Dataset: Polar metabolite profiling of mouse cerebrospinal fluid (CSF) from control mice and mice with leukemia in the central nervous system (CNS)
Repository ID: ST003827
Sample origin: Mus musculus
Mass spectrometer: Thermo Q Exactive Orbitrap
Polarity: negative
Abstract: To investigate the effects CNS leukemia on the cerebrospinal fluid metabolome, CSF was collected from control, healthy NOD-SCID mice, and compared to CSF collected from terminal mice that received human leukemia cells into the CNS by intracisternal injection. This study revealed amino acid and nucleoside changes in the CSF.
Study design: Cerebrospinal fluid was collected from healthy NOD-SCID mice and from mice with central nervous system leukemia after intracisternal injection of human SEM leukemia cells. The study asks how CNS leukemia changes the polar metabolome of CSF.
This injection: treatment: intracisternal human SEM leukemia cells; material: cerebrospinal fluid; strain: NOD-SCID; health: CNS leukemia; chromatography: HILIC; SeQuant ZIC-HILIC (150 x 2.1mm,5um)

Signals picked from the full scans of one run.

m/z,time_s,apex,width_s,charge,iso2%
277.074,406,1.7e6,14,-,-
245.047,406,9.5e5,25,-,-
122.025,406,5.5e5,32,-,-
89.030,406,5.1e5,8,-,-
182.046,406,5.0e5,8,-,-
243.062,407,3.2e6,16,1,-
355.052,407,9.2e5,19,-,-
172.025,407,1.7e6,11,-,-
153.031,407,5.4e5,37,-,-
335.079,407,5.2e5,17,-,-
146.018,407,4.7e5,16,-,-
89.028,409,2.0e6,14,-,-
89.021,409,1.4e6,5,-,-
118.999,409,7.3e5,57,-,-
319.085,409,7.2e5,15,-,-
111.009,411,5.3e6,11,-,-
221.067,411,9.4e5,13,-,-
270.102,411,5.8e5,17,-,-
89.047,412,5.2e5,6,-,-
89.021,414,1.1e6,5,-,-
138.986,417,6.0e6,6,-,-
276.988,417,5.6e6,3,-,-
394.987,417,5.5e6,3,-,-
229.987,417,4.5e6,3,-,-
260.993,417,4.1e6,3,-,-
394.944,417,3.1e6,3,-,-
395.000,417,2.6e6,3,-,-
394.931,417,2.0e6,3,-,-
321.985,417,1.6e6,3,-,-
275.979,417,1.4e6,4,-,-
394.757,417,1.4e6,5,-,-
148.994,417,1.4e6,30,-,-
568.983,417,1.4e6,19,-,-
151.981,417,1.2e6,6,-,-
394.923,417,1.1e6,5,-,-
273.976,417,1.1e6,3,-,-
395.181,417,1.0e6,7,-,-
395.008,417,9.8e5,4,-,-
303.974,417,8.8e5,3,-,-
395.015,417,8.6e5,4,-,-
422.996,417,8.3e5,4,1,-
277.996,417,7.5e5,3,-,-
379.007,417,7.0e5,4,-,-
278.983,417,6.7e5,5,-,-
271.027,417,6.0e5,20,-,-
89.002,417,5.0e5,6,-,-
261.980,417,4.9e5,4,-,-
228.013,417,4.9e5,11,-,-
288.918,419,7.4e5,46,-,-
89.021,420,6.3e5,8,-,-
134.046,420,5.7e5,17,-,-
287.041,423,3.2e6,40,-,-
306.064,423,6.3e5,15,-,-
155.010,423,2.3e6,37,-,-
451.074,423,7.4e5,15,-,-
288.044,425,5.7e5,24,-,-
421.063,425,5.1e5,16,-,-
173.001,427,9.5e5,11,-,-
353.037,427,5.3e5,19,-,-
369.008,428,9.1e5,10,1,-
254.016,428,5.7e5,11,-,-
411.043,429,9.0e5,14,-,-
317.033,429,5.8e5,16,-,-
175.013,430,2.2e6,27,-,-
430.018,430,2.2e6,17,1,-
201.026,430,1.9e6,22,-,-
350.078,430,1.5e6,13,-,-
173.017,430,1.2e6,11,-,-
280.104,430,8.9e5,14,-,-
344.031,430,7.8e5,14,-,-
290.069,430,7.5e5,8,-,-
382.965,430,7.5e5,16,-,-
217.083,430,6.3e5,8,-,-
333.063,430,5.4e5,35,-,-
178.072,430,5.1e5,11,-,-
351.075,431,5.5e6,12,1,1
355.053,431,2.5e6,5,1,-
306.053,431,1.7e6,12,-,-
433.080,431,1.5e6,60,-,-
279.053,431,1.1e6,15,-,-
392.101,431,5.7e5,8,-,-
122.086,431,4.5e6,17,-,-
116.035,431,3.2e6,36,-,-
292.085,431,2.5e6,5,1,-
164.028,431,2.0e6,30,-,-
334.059,431,1.5e6,9,-,-
313.042,431,8.9e5,5,-,-
401.058,431,6.5e5,4,-,-
217.003,431,6.3e5,14,-,-
343.053,431,5.9e5,4,-,-
216.023,431,5.2e5,13,-,-
420.096,431,5.2e5,6,-,-
441.089,431,4.8e5,3,-,-
357.075,431,4.7e5,3,-,-
345.028,432,3.1e6,10,1,-
369.014,432,2.3e6,4,-,-
465.070,432,1.5e6,11,-,-
116.072,433,4.4e6,17,-,-
362.054,433,2.4e6,4,-,-
539.008,433,1.8e6,5,-,-
169.018,433,1.5e6,8,-,-
403.089,433,1.1e6,8,-,-
391.070,433,1.0e6,9,-,-
495.080,433,9.4e5,7,-,-
191.039,433,7.8e5,13,-,-
349.059,433,7.2e5,14,-,-
291.088,433,6.9e5,5,-,-
473.075,433,6.5e5,3,-,-
506.084,433,6.0e5,5,-,-
378.988,433,5.1e5,5,-,-
291.053,434,4.9e6,5,-,-
507.081,434,1.7e6,7,-,-
403.069,434,8.5e5,9,-,-
417.069,434,8.0e5,22,-,-
406.068,434,7.1e5,6,-,-
730.992,434,5.4e6,6,-,-
117.019,434,4.7e6,41,-,-
247.027,434,4.6e6,6,-,-
187.073,434,3.3e6,6,-,-
103.040,434,3.3e6,8,-,-
165.067,434,3.2e6,30,-,-
407.065,434,2.8e6,5,-,-
313.057,434,2.7e6,8,-,-
151.051,434,2.6e6,11,-,-
379.069,434,2.6e6,5,-,-
315.073,434,2.5e6,13,-,-
435.060,434,2.3e6,6,-,-
258.062,434,2.0e6,19,-,-
147.066,434,1.9e6,10,-,-
203.056,434,1.9e6,19,-,-
133.051,434,1.6e6,6,-,-
364.070,434,1.6e6,7,-,-
368.982,434,1.5e6,5,-,-
91.249,434,1.5e6,8,-,-
153.067,434,1.4e6,13,-,-
363.075,434,1.4e6,4,-,-
122.007,434,1.3e6,6,-,-
161.046,434,1.2e6,16,-,-
246.030,434,1.2e6,4,-,-
319.048,434,1.1e6,19,-,-
154.051,434,1.0e6,59,-,-
386.974,434,1.0e6,6,-,-
271.057,434,9.9e5,6,-,-
451.091,434,8.7e5,4,-,-
421.080,434,8.5e5,13,-,-
218.067,434,8.2e5,10,-,-
227.068,434,7.9e5,6,-,-
479.085,434,7.1e5,13,-,-
303.084,434,6.9e5,7,-,-
588.040,434,6.9e5,6,-,-
463.090,434,6.8e5,11,-,-
449.075,434,6.6e5,8,-,-
447.060,434,6.3e5,8,-,-
322.124,434,6.3e5,6,-,-
364.058,434,5.9e5,5,-,-
409.081,434,5.8e5,7,-,-
395.064,434,5.4e5,5,-,-
292.011,436,3.3e6,7,1,-
367.052,436,3.0e6,7,-,-
557.019,436,2.3e6,6,1,-
569.019,436,1.5e6,6,-,-
537.091,436,9.5e5,6,-,-
361.044,436,8.8e5,6,-,-
504.987,436,7.5e5,5,-,-
490.990,436,5.9e6,5,1,11
395.047,436,4.5e6,5,1,-
204.051,436,4.4e6,11,-,-
142.015,436,4.3e6,8,-,-
155.046,436,3.7e6,13,-,-
329.019,436,3.3e6,5,-,-
131.035,436,2.3e6,13,-,-
140.035,436,2.0e6,41,-,-
418.067,436,2.0e6,5,-,-
292.068,436,1.9e6,19,-,-
125.991,436,1.8e6,6,-,-
188.057,436,1.7e6,14,-,-
237.062,436,1.7e6,21,-,-
120.038,436,1.5e6,8,-,-
318.050,436,1.5e6,5,-,-
137.036,436,1.4e6,24,-,-
232.046,436,1.3e6,7,-,-
452.041,436,1.2e6,6,-,-
437.075,436,1.2e6,6,-,-
401.040,436,1.1e6,5,-,-
111.020,436,1.1e6,16,-,-
394.081,436,9.7e5,5,-,-
157.014,436,9.3e5,21,-,-
399.073,436,9.1e5,5,-,-
91.029,436,8.3e5,6,-,-
316.068,436,6.9e5,43,-,-
320.080,436,6.8e5,3,-,-
390.076,436,6.8e5,22,-,-
434.063,436,6.0e5,5,-,-
511.089,436,6.0e5,5,-,-
558.050,436,5.0e5,5,-,-
393.085,436,5.0e5,3,-,-
325.068,436,4.8e5,8,-,-
272.972,437,1.5e6,5,-,-
397.064,437,1.4e6,5,-,-
384.079,437,8.1e5,4,-,-
